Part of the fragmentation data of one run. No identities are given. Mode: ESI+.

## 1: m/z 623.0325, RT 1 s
{623.0333 | 100; 540.0063 | 79; 558.0159 | 28; 477.9904 | 23; 475.9918 | 18; 393.9695 | 17; 455.9867 | 15; 541.0089 | 15; 415.9728 | 11; 457.9790 | 8; 351.9568 | 7; 125.9919 | 7; 411.9765 | 6; 331.9524 | 6; 478.9870 | 6; 391.9778 | 6; 289.9419 | 6; 395.9645 | 5; 413.9788 | 5; 291.9416 | 5; 287.9484 | 5; 290.9242 | 5; 245.9390 | 5; 494.0034 | 5; 333.9493 | 5; 373.9610 | 5; 329.9510 | 4; 267.9427 | 4}

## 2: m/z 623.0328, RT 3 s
{623.0314 | 100; 540.0080 | 75; 558.0187 | 39; 477.9904 | 36; 393.9710 | 23; 455.9883 | 19; 475.9940 | 18; 413.9760 | 16; 415.9746 | 13; 331.9531 | 12; 541.0049 | 11; 351.9624 | 10; 289.9412 | 9; 332.9373 | 7; 540.0925 | 7; 269.9361 | 7; 247.9337 | 6; 391.9793 | 6; 457.9833 | 6; 125.9905 | 6; 287.9486 | 6; 311.9502 | 6; 354.9413 | 6; 416.9620 | 6; 435.9804 | 5; 559.0223 | 5; 168.0025 | 5; 309.9508 | 5}

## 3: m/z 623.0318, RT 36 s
{540.0058 | 100; 623.0334 | 92; 477.9898 | 41; 558.0173 | 29; 455.9853 | 20; 415.9713 | 20; 393.9706 | 20; 475.9949 | 18; 541.0092 | 16; 413.9769 | 12; 331.9529 | 11; 478.9957 | 10; 269.9331 | 10; 351.9610 | 8; 411.9789 | 8; 289.9463 | 7; 496.0002 | 7; 457.9849 | 7; 329.9575 | 7; 395.9651 | 6; 476.9936 | 6; 494.0208 | 5; 435.9816 | 5; 214.9949 | 5; 270.9891 | 5; 291.9384 | 5; 495.1003 | 5; 311.9496 | 4}

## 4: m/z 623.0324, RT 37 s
{623.0342 | 100; 540.0078 | 93; 477.9858 | 41; 558.0151 | 24; 541.0082 | 23; 455.9905 | 18; 393.9694 | 16; 475.9914 | 16; 331.9553 | 14; 415.9738 | 13; 413.9789 | 9; 395.9651 | 8; 208.9708 | 8; 478.9943 | 7; 246.9216 | 7; 351.9613 | 6; 125.9913 | 6; 457.9842 | 6; 291.9987 | 6; 559.0231 | 6; 494.0053 | 5; 333.9498 | 5; 291.9472 | 5; 336.9469 | 5; 353.9553 | 5; 394.9748 | 5; 245.9356 | 5; 373.9605 | 5}

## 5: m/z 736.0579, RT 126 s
{644.0061 | 100; 645.0087 | 18; 174.8769 | 15; 584.3134 | 15; 115.0354 | 15; 149.0091 | 13; 459.4864 | 13; 551.2224 | 13; 570.9033 | 13; 565.8419 | 12; 130.9991 | 12; 650.1256 | 11; 622.0389 | 11; 508.9782 | 11; 553.4462 | 11; 637.7972 | 11; 645.9963 | 10; 608.7623 | 10; 476.9447 | 10; 569.0192 | 10; 470.0240 | 10; 543.7712 | 10; 650.8405 | 10; 282.9757 | 9; 469.9335 | 9; 643.7349 | 9; 625.0103 | 9; 649.5682 | 8}

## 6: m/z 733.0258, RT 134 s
{644.0102 | 100; 645.0099 | 22; 644.1279 | 10; 115.0343 | 7; 551.9737 | 6; 630.9527 | 6; 349.1206 | 6; 422.0840 | 6; 419.1771 | 5; 624.7316 | 5; 478.9260 | 5; 538.7761 | 5; 642.3180 | 5; 623.0187 | 5; 377.0078 | 4; 547.8902 | 4; 550.8954 | 4; 582.7907 | 4; 598.8901 | 4; 602.4709 | 4; 643.5529 | 4; 644.9545 | 4; 685.9740 | 4; 538.9422 | 4; 611.9000 | 4; 681.7634 | 4; 547.0065 | 4; 638.9721 | 4}

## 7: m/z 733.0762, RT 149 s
{644.0089 | 100; 645.0144 | 13; 115.0363 | 13; 377.0237 | 12; 522.4214 | 10; 661.5085 | 8; 466.8449 | 8; 581.8226 | 8; 363.9464 | 7; 500.9604 | 7; 653.8110 | 7; 510.5808 | 7; 505.9604 | 7; 510.9717 | 7; 611.3306 | 6; 616.8723 | 6; 638.8072 | 6; 604.8356 | 6; 643.8815 | 6; 576.9230 | 6; 647.6752 | 6; 648.8697 | 6; 524.8869 | 5; 646.0119 | 5; 644.8756 | 5; 647.3818 | 5; 573.9380 | 4; 530.9340 | 4}

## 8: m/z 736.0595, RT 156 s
{644.0106 | 100; 645.0162 | 28; 398.0396 | 15; 645.9966 | 13; 608.8165 | 13; 546.7142 | 12; 645.0572 | 12; 555.2905 | 11; 644.0970 | 11; 501.9441 | 11; 622.0152 | 11; 530.9385 | 10; 647.3109 | 10; 464.7855 | 9; 494.9586 | 9; 492.8646 | 9; 504.8520 | 9; 638.0687 | 9; 534.0301 | 9; 646.0320 | 9; 379.4360 | 9; 678.0115 | 9; 560.8270 | 8; 115.0340 | 8; 501.9975 | 8; 461.8801 | 7; 530.8835 | 6; 244.0447 | 6}

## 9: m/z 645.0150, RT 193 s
{645.0153 | 100; 498.2859 | 46; 642.3524 | 46; 599.2805 | 40; 409.0852 | 39; 368.2750 | 38; 377.0819 | 38; 540.7631 | 38; 341.1447 | 35; 494.2296 | 35; 433.1834 | 33; 505.0385 | 32; 593.2374 | 32; 382.2177 | 31; 216.1011 | 30; 265.0646 | 30; 272.1227 | 30; 430.2138 | 29; 541.1746 | 29; 418.1855 | 29; 643.4432 | 29; 240.9988 | 28; 456.2458 | 28; 627.2694 | 28; 643.2516 | 28; 514.8482 | 28; 356.1727 | 27; 259.1496 | 27}

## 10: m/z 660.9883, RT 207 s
{245.1152 | 100; 217.1309 | 29; 268.1689 | 23; 246.1143 | 20; 489.2396 | 20; 490.2294 | 20; 415.2378 | 19; 129.0206 | 17; 404.1267 | 16; 148.0595 | 16; 187.0614 | 16; 540.7352 | 15; 341.2180 | 15; 619.7790 | 15; 120.0772 | 15; 413.2773 | 14; 399.0319 | 14; 410.0747 | 14; 428.0559 | 14; 190.0804 | 14; 285.0832 | 14; 292.9231 | 14; 403.6833 | 14; 129.0996 | 13; 134.0589 | 13; 247.1187 | 13; 286.1453 | 13; 388.2455 | 13}

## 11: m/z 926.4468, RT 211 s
{922.0038 | 100; 923.0096 | 38; 924.0071 | 19; 644.0213 | 17; 926.4382 | 14; 320.1642 | 12; 350.1173 | 12; 609.0916 | 12; 359.1915 | 11; 301.1659 | 11; 715.7543 | 11; 779.2013 | 11; 677.3629 | 11; 596.2444 | 10; 816.9982 | 10; 204.0816 | 10; 429.0147 | 9; 463.2656 | 9; 421.1663 | 9; 449.1572 | 9; 594.2544 | 9; 599.9034 | 9; 860.9958 | 9; 201.1277 | 9; 393.2476 | 9; 455.1805 | 9; 480.2589 | 9; 509.2254 | 8}

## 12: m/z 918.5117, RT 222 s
{918.5098 | 100; 674.3277 | 91; 787.4248 | 75; 656.3286 | 65; 769.4204 | 60; 457.2310 | 60; 272.1687 | 59; 675.3220 | 56; 166.1637 | 53; 412.6669 | 49; 743.3907 | 48; 557.2623 | 47; 559.3404 | 47; 711.5057 | 47; 491.2816 | 46; 375.1617 | 44; 750.8918 | 44; 770.4860 | 44; 660.9769 | 44; 769.4931 | 44; 563.6315 | 42; 643.9975 | 42; 555.3280 | 41; 707.3759 | 41; 735.4207 | 41; 770.4034 | 41; 588.3521 | 40; 592.3802 | 40}

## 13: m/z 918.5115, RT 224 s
{918.5175 | 100; 638.3129 | 39; 900.4949 | 31; 359.1964 | 25; 539.2401 | 25; 803.6211 | 23; 582.5131 | 23; 468.2426 | 22; 788.4053 | 22; 433.1996 | 21; 434.3216 | 20; 598.2780 | 20; 787.1559 | 20; 503.2052 | 20; 741.4166 | 19; 794.6414 | 19; 186.1217 | 19; 460.2454 | 19; 472.2809 | 19; 473.2706 | 19; 355.1602 | 19; 736.2726 | 19; 300.1420 | 18; 374.1495 | 18; 707.3831 | 18; 808.8986 | 18; 638.4554 | 18; 645.0269 | 18}

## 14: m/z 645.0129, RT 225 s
{217.1234 | 100; 151.0080 | 75; 151.8054 | 73; 110.0700 | 72; 645.0222 | 69; 226.9345 | 66; 510.9042 | 64; 530.2172 | 64; 551.0874 | 60; 551.7222 | 60; 539.1368 | 59; 636.3627 | 57; 199.2123 | 56; 230.1077 | 56; 262.0696 | 56; 132.9815 | 53; 399.2184 | 53; 397.1913 | 52; 136.0756 | 51; 398.1388 | 51; 400.2238 | 51; 621.9978 | 51; 229.1197 | 50; 263.0778 | 50; 299.1717 | 50; 400.4545 | 50; 429.3069 | 50; 550.9521 | 50}

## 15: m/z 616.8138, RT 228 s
{255.1457 | 100; 121.0878 | 97; 239.1045 | 97; 528.2350 | 96; 245.1453 | 94; 614.2535 | 94; 157.1318 | 91; 342.2211 | 91; 493.2267 | 91; 248.0797 | 90; 266.9643 | 90; 423.2288 | 84; 318.1683 | 82; 385.1846 | 81; 270.9775 | 78; 379.8506 | 78; 398.2896 | 78; 130.9992 | 76; 245.9116 | 76; 340.2639 | 76; 582.2734 | 76; 521.8764 | 75; 259.1590 | 74; 243.1761 | 72; 280.1307 | 72; 482.2386 | 71; 294.1831 | 69; 302.1498 | 69}

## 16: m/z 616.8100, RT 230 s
{470.1840 | 100; 424.1905 | 82; 583.3005 | 82; 288.1366 | 81; 206.1085 | 72; 293.1409 | 69; 558.0063 | 69; 614.8352 | 69; 296.1983 | 68; 308.2270 | 68; 243.1699 | 65; 354.1459 | 65; 469.9943 | 65; 262.0697 | 62; 500.2935 | 62; 242.1481 | 61; 298.2099 | 61; 86.1006 | 60; 468.2764 | 60; 514.9382 | 59; 569.7977 | 59; 197.1249 | 57; 223.1088 | 57; 262.0214 | 57; 276.1559 | 57; 564.2832 | 57; 272.1897 | 56; 449.2245 | 56}

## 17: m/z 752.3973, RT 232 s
{465.2362 | 100; 750.3828 | 51; 258.1617 | 27; 466.2388 | 23; 187.1158 | 20; 551.2993 | 20; 533.2494 | 18; 149.9985 | 17; 129.0598 | 16; 569.2964 | 15; 246.1112 | 15; 386.6609 | 15; 726.4356 | 15; 159.0715 | 15; 695.3002 | 15; 628.8486 | 14; 400.0412 | 14; 546.6961 | 14; 456.2798 | 14; 183.1776 | 14; 444.2082 | 14; 468.2507 | 14; 267.0782 | 13; 267.8096 | 13; 238.1558 | 13; 572.2014 | 13; 646.2801 | 12; 235.0980 | 12}

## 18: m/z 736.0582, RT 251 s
{644.0134 | 100; 115.0353 | 17; 645.0132 | 15; 136.0780 | 10; 87.0921 | 10; 167.0233 | 10; 603.9808 | 9; 604.6699 | 9; 296.1984 | 9; 101.0690 | 8; 329.1831 | 8; 394.9920 | 8; 665.4158 | 8; 201.1212 | 8; 300.1699 | 8; 372.9552 | 8; 143.9953 | 8; 697.3197 | 8; 191.0684 | 7; 512.3075 | 7; 654.5944 | 7; 679.3171 | 7; 137.8788 | 7; 377.0156 | 7; 450.2449 | 7; 473.2495 | 7; 663.1512 | 7; 335.0262 | 7}

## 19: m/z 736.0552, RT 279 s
{644.0091 | 100; 622.0284 | 18; 358.8227 | 16; 644.4626 | 15; 622.8089 | 15; 165.9846 | 14; 493.9207 | 14; 645.9572 | 14; 218.9010 | 13; 521.0101 | 13; 570.0735 | 13; 588.7243 | 13; 184.0748 | 13; 189.1089 | 13; 247.0229 | 13; 503.1168 | 13; 530.8477 | 13; 128.1078 | 12; 315.0031 | 12; 603.2291 | 12; 310.2162 | 12; 287.0739 | 12; 622.9012 | 12; 697.7822 | 12; 207.0230 | 12; 504.9019 | 12; 648.7541 | 11; 211.1216 | 11}

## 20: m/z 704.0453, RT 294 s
{644.0094 | 100; 645.0226 | 27; 180.9302 | 9; 611.0958 | 9; 221.0031 | 8; 533.8521 | 8; 606.2112 | 8; 640.8347 | 8; 347.1486 | 8; 541.2954 | 8; 612.8612 | 8; 575.8837 | 7; 272.0786 | 7; 388.7711 | 7; 569.2198 | 7; 642.1538 | 7; 341.3581 | 7; 326.1824 | 7; 398.9292 | 7; 417.1419 | 7; 597.0157 | 7; 561.1200 | 6; 637.8089 | 6; 130.0615 | 6; 560.9835 | 6; 578.2139 | 6; 609.0483 | 6; 631.7139 | 6}

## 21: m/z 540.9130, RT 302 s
{354.9434 | 100; 379.0301 | 78; 381.0316 | 71; 352.9475 | 57; 540.9120 | 48; 202.9530 | 34; 538.9178 | 33; 210.0638 | 30; 353.9449 | 29; 442.9311 | 24; 380.0315 | 18; 459.0185 | 17; 237.0650 | 16; 200.9591 | 16; 444.9226 | 13; 427.2709 | 13; 121.0310 | 13; 153.0022 | 13; 446.9273 | 13; 262.9039 | 12; 447.0282 | 12; 537.7027 | 12; 251.0884 | 12; 174.0684 | 12; 304.8789 | 12; 378.0399 | 12; 386.9659 | 12; 454.9306 | 12}

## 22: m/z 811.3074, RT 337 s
{425.1364 | 100; 426.1428 | 30; 427.1361 | 17; 409.1650 | 13; 424.9896 | 10; 499.9160 | 10; 344.9444 | 9; 237.0467 | 9; 316.1260 | 9; 385.2240 | 9; 222.8745 | 9; 467.3524 | 9; 644.0084 | 9; 380.1842 | 8; 199.1088 | 8; 425.2043 | 8; 439.1410 | 8; 607.0186 | 8; 490.8946 | 8; 657.8537 | 8; 184.0764 | 7; 201.1165 | 7; 427.0657 | 7; 612.9542 | 7; 513.0864 | 7; 761.2286 | 7; 172.8981 | 7; 332.1545 | 7}

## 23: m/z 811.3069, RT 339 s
{425.1363 | 100; 426.1425 | 25; 427.1380 | 23; 717.1008 | 17; 484.9843 | 15; 605.0416 | 14; 686.8193 | 14; 689.1969 | 12; 773.3200 | 12; 86.0932 | 12; 311.2253 | 12; 171.0135 | 11; 274.8923 | 11; 491.0399 | 11; 601.9211 | 11; 531.8831 | 10; 376.2564 | 10; 576.8759 | 10; 566.2591 | 10; 701.0887 | 10; 737.8548 | 10; 627.5285 | 10; 184.0720 | 9; 410.1474 | 9; 622.0381 | 9; 643.3224 | 9; 643.9926 | 9; 426.2567 | 9}

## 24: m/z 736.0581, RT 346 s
{644.0133 | 100; 645.0165 | 19; 557.7057 | 15; 333.2056 | 12; 644.0889 | 12; 292.0017 | 11; 560.2012 | 10; 718.0515 | 10; 395.0708 | 10; 115.0353 | 9; 266.9254 | 9; 662.9973 | 9; 517.0423 | 9; 377.0161 | 9; 576.9756 | 9; 699.0106 | 9; 717.0735 | 9; 385.0832 | 9; 453.1851 | 9; 545.1399 | 9; 622.7765 | 9; 114.0660 | 9; 192.9220 | 8; 455.1959 | 8; 637.9835 | 8; 639.0283 | 8; 174.8797 | 8; 695.9656 | 8}

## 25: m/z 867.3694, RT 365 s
{453.1666 | 100; 454.1711 | 26; 455.1637 | 15; 437.1925 | 11; 438.1994 | 7; 160.9045 | 4; 221.2748 | 4; 454.0662 | 4; 456.1719 | 4; 151.0008 | 3; 268.9234 | 3; 394.9843 | 3; 461.1419 | 3; 474.0586 | 3; 454.2327 | 3; 135.0020 | 3; 383.7156 | 3; 606.5436 | 3; 455.2614 | 3; 481.2487 | 3; 401.3426 | 2; 437.2892 | 2; 479.6583 | 2; 539.3266 | 2; 549.2510 | 2; 771.3203 | 2; 791.1664 | 2; 366.9412 | 2}

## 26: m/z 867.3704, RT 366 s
{453.1666 | 100; 454.1694 | 27; 455.1657 | 15; 437.1888 | 8; 456.1626 | 5; 415.2071 | 3; 379.0260 | 2; 456.7030 | 2}

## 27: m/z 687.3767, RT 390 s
{409.1874 | 100; 335.1547 | 59; 353.1684 | 30; 410.1917 | 22; 409.2541 | 21; 571.2557 | 19; 411.1826 | 17; 489.2135 | 16; 140.1075 | 16; 294.1288 | 15; 395.1857 | 14; 405.8391 | 14; 318.9384 | 13; 176.9918 | 13; 317.1906 | 13; 385.2278 | 13; 451.1649 | 13; 549.4913 | 13; 317.1642 | 12; 348.9951 | 12; 336.1502 | 12; 373.2778 | 11; 483.1998 | 11; 125.0928 | 11; 375.6589 | 11; 625.0858 | 11; 301.0591 | 11; 335.2112 | 11}

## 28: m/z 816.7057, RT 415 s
{184.0740 | 100; 633.5859 | 13; 676.0629 | 12; 183.8807 | 11; 675.6081 | 11; 669.2781 | 10; 487.2242 | 9; 104.1052 | 9; 251.0634 | 9; 559.1675 | 9; 663.9149 | 9; 151.1500 | 9; 184.0344 | 8; 185.0744 | 8; 615.9505 | 8; 629.8716 | 8; 538.1643 | 8; 107.9718 | 8; 695.3638 | 7; 425.3382 | 7; 495.3887 | 7; 524.2595 | 7; 496.8232 | 7; 560.0469 | 7; 676.6057 | 7; 523.0995 | 7; 719.9254 | 7; 725.1458 | 7}

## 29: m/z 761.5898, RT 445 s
{184.0724 | 100; 761.5912 | 40; 759.5639 | 20; 83.9323 | 19; 121.0616 | 16; 758.5649 | 16; 155.0681 | 16; 227.0994 | 15; 140.0628 | 15; 248.9165 | 14; 201.1165 | 13; 564.2740 | 13; 644.0103 | 12; 576.4987 | 12; 184.1097 | 12; 242.1977 | 11; 185.0754 | 11; 759.6880 | 11; 291.1534 | 11; 522.9218 | 11; 508.0914 | 11; 671.6812 | 11; 717.9687 | 11; 744.6902 | 11; 759.3757 | 10; 45.0258 | 10; 183.9210 | 10; 542.0444 | 10}

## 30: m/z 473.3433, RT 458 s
{473.3443 | 100; 251.0378 | 13; 179.0684 | 11; 200.1618 | 11; 156.0969 | 11; 351.4165 | 11; 397.2587 | 11; 213.0261 | 10; 382.9134 | 10; 391.0077 | 10; 299.2645 | 10; 461.5257 | 10; 280.1972 | 9; 345.9637 | 9; 265.2683 | 9; 177.0524 | 9; 471.3353 | 9; 300.1145 | 9; 314.8263 | 9; 457.3203 | 9; 373.2660 | 8; 423.2247 | 8; 296.2358 | 8; 172.2008 | 7; 117.0684 | 7; 289.0235 | 7; 358.1485 | 7; 452.2503 | 7}

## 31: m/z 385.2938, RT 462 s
{385.2932 | 100; 324.3268 | 27; 325.3331 | 12; 283.2806 | 11; 342.2693 | 10; 83.0514 | 10; 226.9377 | 9; 195.1123 | 9; 311.2919 | 9; 182.1300 | 9; 99.0805 | 8; 226.9078 | 8; 370.9274 | 7; 187.0452 | 7; 345.2251 | 6; 327.0659 | 6; 341.1302 | 6; 235.2048 | 5; 327.3356 | 5}

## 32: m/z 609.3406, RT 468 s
{609.3430 | 100; 467.3725 | 17; 239.2400 | 17; 323.1555 | 15; 173.1204 | 14; 462.3935 | 12; 197.0859 | 12; 329.2409 | 10; 140.0793 | 10; 241.0050 | 10; 367.2611 | 9; 553.1946 | 9; 282.2777 | 9; 378.1907 | 8; 313.2731 | 8; 428.3482 | 8; 263.1619 | 8; 389.3079 | 8; 551.2466 | 8; 207.0829 | 7; 222.8982 | 7; 340.7924 | 7; 468.3756 | 7; 184.0666 | 7; 155.1077 | 7; 329.3275 | 7; 425.3010 | 7; 364.2085 | 7}

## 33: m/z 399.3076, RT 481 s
{399.3072 | 100; 264.2617 | 23; 256.3031 | 17; 167.0208 | 17; 184.0720 | 15; 82.0635 | 15; 397.2401 | 14; 267.1043 | 13; 149.0215 | 13; 181.0398 | 12; 218.9627 | 12; 261.0829 | 12; 158.1178 | 12; 359.2521 | 12; 379.1230 | 12; 148.1105 | 12; 151.0400 | 12; 123.0404 | 12; 296.2978 | 12; 366.4041 | 12; 394.8579 | 12; 351.9538 | 11; 299.1927 | 11; 306.0951 | 11; 380.3122 | 11; 142.1621 | 10; 376.9393 | 9; 283.1535 | 9}

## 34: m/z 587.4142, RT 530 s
{587.4109 | 100; 421.2580 | 36; 530.3550 | 35; 280.0908 | 27; 487.4078 | 24; 234.1498 | 23; 389.2723 | 23; 87.0457 | 21; 177.1265 | 21; 203.0860 | 20; 242.1179 | 20; 585.3875 | 20; 470.3692 | 19; 260.1295 | 18; 336.2205 | 18; 390.1867 | 18; 216.1359 | 18; 284.2648 | 18; 125.0616 | 17; 263.1423 | 17; 351.3085 | 17; 80.9507 | 17; 455.2823 | 17; 323.1767 | 17; 281.1374 | 16; 528.3317 | 16; 281.1731 | 16; 404.3225 | 16}

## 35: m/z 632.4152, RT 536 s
{632.4135 | 100; 572.3903 | 39; 573.3937 | 24; 630.4147 | 19; 629.4160 | 18; 460.2593 | 14; 253.1117 | 13; 197.0721 | 12; 181.0826 | 12; 328.2211 | 12; 162.1273 | 11; 372.1958 | 11; 119.0817 | 11; 308.1470 | 11; 267.1239 | 11; 331.2266 | 11; 282.1576 | 11; 177.0950 | 10; 309.1530 | 10; 193.1542 | 10; 222.1155 | 10; 345.1661 | 10; 269.0996 | 10; 476.2036 | 10; 499.2941 | 10; 252.0958 | 10; 262.1762 | 10; 301.2148 | 10}

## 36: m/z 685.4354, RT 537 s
{685.4372 | 100; 301.2133 | 12; 491.3398 | 10; 250.1794 | 9; 608.4351 | 7; 496.2606 | 7; 153.0548 | 7; 391.4211 | 6; 401.1357 | 6; 609.4082 | 6; 353.2687 | 6; 247.1292 | 6; 553.3418 | 6; 608.4792 | 6; 323.1496 | 6; 436.2827 | 6; 515.3133 | 5; 589.5157 | 5; 89.0641 | 5; 184.0724 | 5; 267.0817 | 5; 619.6066 | 5; 205.0517 | 5; 630.3690 | 5; 558.3874 | 5; 121.0989 | 5; 266.1759 | 5; 552.3303 | 5}

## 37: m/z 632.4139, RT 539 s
{632.4107 | 100; 572.3912 | 23; 460.2601 | 20; 301.2145 | 15; 463.2261 | 15; 250.2482 | 12; 308.1488 | 12; 630.4005 | 12; 251.0893 | 12; 461.2650 | 11; 365.2868 | 11; 629.4169 | 11; 334.2192 | 9; 520.2769 | 8; 403.2006 | 8; 469.1118 | 8; 197.1139 | 8; 247.2416 | 8; 469.3357 | 8; 262.1407 | 8; 221.1153 | 8; 373.2627 | 8; 100.9152 | 7; 215.1380 | 7; 167.0748 | 7; 395.2215 | 7; 423.1967 | 7; 221.0709 | 7}

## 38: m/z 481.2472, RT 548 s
{481.2493 | 100; 163.8581 | 15; 184.0748 | 15; 149.0264 | 15; 84.0453 | 14; 426.1953 | 12; 275.0764 | 12; 242.2442 | 12; 211.0321 | 12; 315.1054 | 11; 235.0128 | 11; 349.3296 | 11; 147.0431 | 11; 193.0879 | 10; 248.0205 | 9; 256.2650 | 9; 265.1230 | 9; 292.0734 | 9; 327.1379 | 8; 55.0726 | 8; 331.4087 | 8; 413.3260 | 8; 360.3833 | 8; 369.1264 | 8; 212.2409 | 7; 425.1875 | 7; 476.0344 | 7; 478.3185 | 7}

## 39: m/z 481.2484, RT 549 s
{481.2495 | 100; 405.2111 | 20; 81.0707 | 14; 275.0838 | 12; 171.0813 | 12; 216.1306 | 12; 107.9718 | 11; 131.0860 | 11; 437.0818 | 11; 184.8876 | 11; 180.9276 | 10; 234.1514 | 10; 124.0768 | 10; 241.1967 | 10; 342.1666 | 10; 119.0883 | 9; 185.2121 | 9; 293.1005 | 9; 159.0767 | 9; 212.9715 | 9; 286.2462 | 8; 165.0870 | 8; 249.1898 | 8; 425.1894 | 8; 236.0472 | 8; 251.0194 | 8; 339.2826 | 8; 181.1068 | 8}

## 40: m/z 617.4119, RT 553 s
{557.4012 | 100; 617.4146 | 61; 615.5784 | 46; 223.1447 | 46; 540.0131 | 44; 80.9508 | 42; 447.2555 | 42; 185.0335 | 35; 475.9980 | 35; 494.0092 | 35; 228.9667 | 34; 477.9930 | 34; 284.0239 | 33; 326.1733 | 33; 558.0188 | 32; 158.1579 | 30; 154.0574 | 30; 284.1580 | 30; 413.9760 | 30; 282.1042 | 28; 557.3404 | 28; 272.9941 | 28; 327.1596 | 28; 321.1684 | 27; 374.0043 | 27; 455.9910 | 26; 186.9610 | 26; 401.2950 | 26}

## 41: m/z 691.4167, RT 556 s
{691.4183 | 100; 184.0751 | 28; 688.6157 | 26; 505.3270 | 24; 279.1269 | 23; 220.1850 | 18; 486.4431 | 16; 149.0603 | 14; 549.5278 | 14; 292.2160 | 13; 239.2677 | 13; 550.5000 | 13; 553.5266 | 13; 117.0814 | 12; 197.0775 | 12; 210.0773 | 12; 504.3078 | 12; 219.1778 | 12; 219.2098 | 11; 335.1864 | 11; 354.2659 | 11; 203.1315 | 11; 552.5028 | 11; 233.1848 | 11; 337.1801 | 11; 621.4284 | 11; 688.6960 | 11; 343.2113 | 11}

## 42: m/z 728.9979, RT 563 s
{184.0729 | 100; 133.0857 | 19; 726.5005 | 15; 186.1282 | 15; 685.4277 | 13; 117.0938 | 11; 206.1346 | 9; 505.3358 | 9; 155.0955 | 8; 686.4481 | 8; 188.1263 | 8; 118.0969 | 8; 176.1389 | 7; 157.1051 | 7; 233.1943 | 7; 332.2057 | 7; 364.1976 | 7; 729.0014 | 7; 244.1686 | 7; 401.2077 | 7; 184.0480 | 7; 447.3988 | 7; 265.1783 | 6; 109.1026 | 6; 175.1404 | 6; 215.1406 | 6; 580.9037 | 6; 690.9494 | 6}

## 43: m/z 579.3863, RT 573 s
{537.3077 | 100; 538.3117 | 27; 579.3879 | 22; 577.3682 | 14; 465.2414 | 13; 172.0576 | 11; 407.2181 | 10; 448.2229 | 10; 504.4242 | 10; 98.9875 | 9; 437.2852 | 9; 500.8855 | 9; 539.7193 | 9; 577.0576 | 8; 233.1759 | 8; 540.3198 | 8; 576.5331 | 8; 97.1019 | 8; 438.2876 | 8; 558.6270 | 8; 238.1053 | 8; 254.1342 | 8; 537.2377 | 8; 576.3940 | 8; 138.0563 | 7; 143.0999 | 7; 559.4260 | 7; 361.1952 | 7}

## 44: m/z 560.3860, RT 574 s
{403.2027 | 100; 177.0890 | 46; 459.2740 | 41; 460.2671 | 36; 515.3250 | 36; 309.2123 | 23; 347.1435 | 21; 178.0912 | 18; 179.0711 | 17; 560.3892 | 17; 239.8736 | 16; 337.1762 | 15; 291.0786 | 15; 197.0787 | 14; 145.0490 | 14; 310.2088 | 14; 93.0778 | 14; 246.0799 | 14; 283.2669 | 13; 404.2126 | 13; 200.1089 | 13; 169.0853 | 13; 346.3410 | 13; 529.3687 | 13; 541.3408 | 13; 501.3788 | 12; 99.1140 | 12; 222.0471 | 12}

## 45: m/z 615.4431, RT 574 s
{615.4461 | 100; 149.1014 | 13; 459.2865 | 12; 531.3601 | 11; 123.1196 | 10; 611.3208 | 10; 534.6414 | 10; 429.3029 | 10; 223.1355 | 9; 560.7189 | 9; 119.0881 | 9; 218.1073 | 9; 347.1739 | 9; 604.0733 | 9; 242.2810 | 8; 553.3344 | 8; 87.0401 | 8; 175.0927 | 8; 438.9864 | 8; 613.4000 | 8; 291.2346 | 8; 203.1257 | 8; 555.9982 | 8; 311.3022 | 7; 117.0684 | 7; 213.1103 | 7; 443.3160 | 7; 493.2047 | 7}

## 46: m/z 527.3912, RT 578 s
{527.3922 | 100; 396.2733 | 14; 281.1134 | 13; 151.1181 | 13; 257.1153 | 12; 177.0923 | 12; 133.0849 | 12; 223.1298 | 12; 295.1526 | 12; 393.3504 | 12; 363.1800 | 11; 109.0983 | 10; 318.1650 | 10; 270.2715 | 10; 181.0863 | 10; 228.1432 | 10; 393.3228 | 10; 501.2013 | 10; 525.2822 | 10; 525.4752 | 10; 256.2454 | 10; 360.3116 | 9; 141.8257 | 9; 524.2865 | 9; 170.0453 | 9; 315.2607 | 9; 354.1911 | 9; 328.2750 | 9}

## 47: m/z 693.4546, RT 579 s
{693.4543 | 100; 505.3492 | 21; 691.4592 | 16; 437.2101 | 14; 483.3730 | 11; 689.6056 | 11; 233.1743 | 10; 438.2207 | 10; 690.6386 | 9; 691.5211 | 8; 691.4413 | 8; 87.0447 | 7; 113.1361 | 7; 429.2785 | 7; 130.1611 | 7; 264.2562 | 7; 293.2057 | 7; 175.1349 | 7; 190.0860 | 7; 347.1852 | 7; 415.2309 | 7; 241.1285 | 7; 690.2670 | 7; 123.1153 | 6; 300.1354 | 6; 690.4132 | 6; 330.2443 | 6; 410.2601 | 6}

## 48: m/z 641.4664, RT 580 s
{280.1548 | 100; 298.1658 | 53; 477.3181 | 37; 234.1513 | 34; 278.1391 | 28; 262.1426 | 26; 216.1386 | 25; 281.1547 | 23; 408.2656 | 16; 586.4105 | 15; 235.1384 | 14; 478.3211 | 14; 223.0947 | 13; 296.1472 | 12; 639.4360 | 11; 232.1300 | 11; 299.1666 | 11; 411.2915 | 11; 209.1420 | 11; 253.1441 | 10; 264.2713 | 9; 365.1928 | 9; 585.4009 | 9; 106.0738 | 8; 190.1217 | 8; 260.1285 | 8; 101.0950 | 8; 236.1478 | 8}

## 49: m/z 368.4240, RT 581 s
{368.4279 | 100; 184.0756 | 15; 147.1154 | 11; 201.0545 | 11; 149.1304 | 11; 194.1057 | 10; 163.0397 | 10; 352.1253 | 10; 312.1799 | 9; 324.2607 | 9; 109.1004 | 9; 171.0915 | 9; 93.0683 | 8; 188.1261 | 8; 264.2627 | 8; 350.2701 | 8; 324.3330 | 7; 212.8639 | 6; 261.9702 | 6; 325.3211 | 6; 124.9084 | 5; 172.0758 | 4; 210.0629 | 4}

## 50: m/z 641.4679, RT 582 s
{280.1560 | 100; 298.1663 | 59; 477.3210 | 59; 234.1483 | 57; 262.1434 | 50; 281.1576 | 39; 232.1306 | 30; 278.1418 | 27; 478.3283 | 25; 253.1448 | 23; 586.4076 | 22; 410.2909 | 21; 189.1255 | 20; 283.2574 | 19; 299.1675 | 18; 217.1214 | 17; 235.1319 | 16; 467.2905 | 16; 584.3948 | 16; 474.2789 | 15; 205.1711 | 15; 472.2588 | 14; 639.4247 | 14; 188.1044 | 13; 284.2754 | 13; 468.3003 | 13; 260.1341 | 13; 47.9009 | 12}

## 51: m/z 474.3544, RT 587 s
{474.3511 | 100; 149.0258 | 27; 362.2281 | 23; 361.1893 | 22; 305.1297 | 21; 413.2571 | 14; 171.0654 | 12; 363.2304 | 12; 414.2760 | 12; 262.0923 | 11; 120.0794 | 11; 88.1098 | 10; 125.0572 | 10; 162.1247 | 10; 418.2596 | 10; 471.7933 | 10; 159.0740 | 10; 250.1137 | 10; 118.0902 | 10; 170.1178 | 10; 306.1402 | 10; 126.1221 | 9; 195.0817 | 9; 442.2664 | 9; 472.3386 | 9; 189.0132 | 9; 249.0670 | 9; 250.0720 | 9}

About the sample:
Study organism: Homo sapiens
Acquired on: maXis
Study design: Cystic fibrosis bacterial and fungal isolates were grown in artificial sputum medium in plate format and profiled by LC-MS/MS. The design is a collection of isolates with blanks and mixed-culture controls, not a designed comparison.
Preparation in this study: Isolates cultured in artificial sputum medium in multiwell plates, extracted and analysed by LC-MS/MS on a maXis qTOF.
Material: culture
Medium: artificial sputum medium
Dataset: CF Strains ASM Media
